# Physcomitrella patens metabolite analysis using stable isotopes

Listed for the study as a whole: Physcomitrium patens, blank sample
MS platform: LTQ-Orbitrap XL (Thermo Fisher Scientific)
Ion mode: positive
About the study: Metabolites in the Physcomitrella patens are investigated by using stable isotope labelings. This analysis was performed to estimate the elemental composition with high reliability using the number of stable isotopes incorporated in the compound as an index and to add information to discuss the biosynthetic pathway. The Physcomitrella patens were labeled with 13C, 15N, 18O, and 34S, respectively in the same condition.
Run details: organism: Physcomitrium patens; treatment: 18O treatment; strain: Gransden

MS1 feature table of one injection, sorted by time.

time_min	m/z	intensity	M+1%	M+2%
0.34	111.020	4.8e4	-	-
0.42	130.008	1.0e5	-	-
0.54	102.034	6.3e4	-	-
0.58	141.959	1.0e5	-	-
0.66	130.008	9.7e4	-	-
0.86	199.029	1.2e5	-	-
0.86	113.964	6.8e4	-	-
0.86	102.034	5.9e4	-	-
1.02	141.959	1.2e5	-	-
1.14	199.029	1.2e5	-	-
1.14	113.964	6.6e4	-	-
1.21	130.008	8.3e4	-	-
1.21	163.133	8.2e4	-	-
1.25	102.034	6.0e4	-	-
1.29	113.964	6.2e4	-	-
1.41	119.107	4.8e4	-	-
1.49	102.034	6.4e4	-	-
1.49	111.020	4.1e4	-	-
1.54	173.030	7.9e4	-	-
1.57	113.964	6.0e4	-	-
1.57	102.091	5.6e4	-	-
1.66	130.008	7.1e4	-	-
1.66	173.030	7.1e4	-	-
1.74	132.004	6.2e4	-	-
1.90	111.020	4.1e4	-	-
1.94	119.107	5.1e4	-	-
1.98	102.034	6.0e4	-	-
2.06	303.884	1.2e5	-	-
2.06	149.956	7.5e4	-	-
2.06	112.018	4.9e4	-	-
2.06	184.986	4.3e4	-	-
2.06	170.469	3.9e4	-	-
2.14	110.020	1.1e5	-	-
2.23	130.008	4.8e4	-	-
2.44	119.107	5.3e4	-	-
2.65	141.959	8.4e4	-	-
2.83	102.034	5.3e4	-	-
2.91	199.029	6.8e4	-	-
3.00	141.959	9.2e4	-	-
3.17	163.133	6.6e4	-	-
3.17	119.107	5.0e4	-	-
3.26	182.985	1.4e5	-	-
3.26	171.149	1.4e5	-	-
3.39	119.107	5.4e4	-	-
3.70	141.959	8.8e4	-	-
3.83	182.985	1.2e5	-	-
4.06	119.107	5.4e4	-	-
4.14	204.027	5.4e4	4	-
4.19	191.954	2.5e4	-	-
4.19	279.004	2.2e4	-	-
4.19	176.032	1.8e4	-	-
4.19	233.980	1.7e4	13	-
4.19	209.964	1.6e4	-	-
4.23	250.051	2.4e4	-	-
4.28	163.133	6.1e4	-	-
4.32	119.107	5.7e4	-	-
4.50	153.032	3.2e4	-	-
4.58	129.020	1.1e5	5	8
4.58	168.025	2.4e4	-	-
4.58	151.022	2.1e4	-	-
4.58	290.012	1.9e4	-	-
4.58	140.028	1.6e4	-	-
4.61	171.992	1.5e5	-	-
4.61	155.030	1.2e5	-	-
4.61	157.015	1.1e5	8	-
4.61	200.973	9.6e4	23	30
4.61	114.988	8.1e4	-	-
4.61	192.062	7.7e4	9	13
4.61	309.974	7.0e4	-	-
4.61	139.527	6.8e4	-	-
4.61	255.939	6.1e4	22	11
4.61	218.984	6.0e4	-	-
4.61	337.969	5.9e4	-	-
4.61	112.068	5.9e4	-	-
4.61	110.006	5.7e4	-	-
4.61	423.955	5.6e4	-	-
4.61	152.033	5.5e4	16	-
4.61	174.025	4.6e4	-	-
4.61	228.108	4.5e4	14	-
4.61	170.047	4.4e4	-	-
4.61	280.993	4.4e4	-	-
4.61	283.026	3.9e4	25	30
4.61	268.948	3.9e4	-	-
4.61	110.011	3.7e4	-	-
4.61	114.004	3.6e4	-	-
4.61	213.018	3.5e4	-	-
4.61	269.011	3.3e4	-	-
4.61	281.944	3.2e4	-	-
4.61	119.014	3.1e4	-	-
4.61	425.952	2.9e4	-	-
4.61	296.966	2.8e4	-	-
4.61	310.975	2.7e4	-	-
4.61	215.993	2.5e4	-	-
4.61	110.012	2.5e4	-	-
4.61	269.994	2.5e4	-	-
4.61	146.030	2.5e4	-	-
4.61	311.972	2.5e4	-	-
4.61	182.962	2.5e4	-	-
4.61	110.005	2.3e4	-	-
4.61	257.977	2.2e4	-	-
